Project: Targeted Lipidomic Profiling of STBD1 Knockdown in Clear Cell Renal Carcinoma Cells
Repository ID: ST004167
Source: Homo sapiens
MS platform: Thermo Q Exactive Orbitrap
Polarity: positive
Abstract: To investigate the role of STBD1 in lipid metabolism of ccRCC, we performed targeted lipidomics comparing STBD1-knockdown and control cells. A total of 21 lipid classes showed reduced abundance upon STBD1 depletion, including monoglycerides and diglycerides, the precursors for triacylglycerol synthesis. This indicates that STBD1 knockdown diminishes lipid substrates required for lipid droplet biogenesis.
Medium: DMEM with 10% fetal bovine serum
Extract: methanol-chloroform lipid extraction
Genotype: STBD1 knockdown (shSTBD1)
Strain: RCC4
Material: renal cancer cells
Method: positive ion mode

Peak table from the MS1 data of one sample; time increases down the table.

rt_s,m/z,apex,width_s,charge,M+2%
673,780.5908,5.3e5,22,1,-
673,1116.7785,4.6e5,6,1,25
673,630.6187,4.5e5,6,1,-
673,629.5125,2.7e5,10,1,-
673,732.7461,2.7e5,35,1,-
673,850.6299,2.6e5,10,1,15
673,1470.9419,1.7e5,8,-,-
673,627.5358,1.6e5,6,-,-
673,835.6672,1.5e5,11,-,-
673,648.6296,1.5e5,6,1,-
673,804.5902,1.4e5,10,1,-
673,888.6468,1.4e5,18,1,-
673,1224.7591,1.3e5,6,-,-
673,776.7719,1.2e5,37,1,-
673,972.7369,1.1e5,6,1,-
673,665.4914,1.1e5,6,-,-
673,870.6347,1.1e5,21,1,-
673,798.5422,1.0e5,10,1,-
673,658.6613,8.1e4,6,-,-
673,892.6047,6.8e4,13,-,-
673,644.5623,6.7e4,8,-,-
673,914.6618,5.3e4,24,-,-
673,645.4857,4.5e4,6,-,-
673,754.5387,3.9e4,11,-,-
673,840.5890,3.8e4,13,-,-
673,918.6177,3.8e4,8,-,-
673,707.7503,3.0e4,18,-,-
674,754.5751,7.0e5,10,1,-
674,1492.9249,1.5e5,8,-,-
674,660.6774,1.5e5,8,1,-
674,856.6643,1.4e5,7,-,-
674,675.5324,1.3e5,7,1,-
674,686.6065,7.7e4,7,-,-
674,874.6659,4.0e4,16,-,-
674,812.5438,3.8e4,26,-,-
674,215.1278,3.6e4,21,-,-
676,1130.7550,7.8e5,6,1,25
676,1108.7729,5.4e5,6,1,22
676,784.6668,2.8e5,6,1,-
676,536.6136,2.6e5,6,-,-
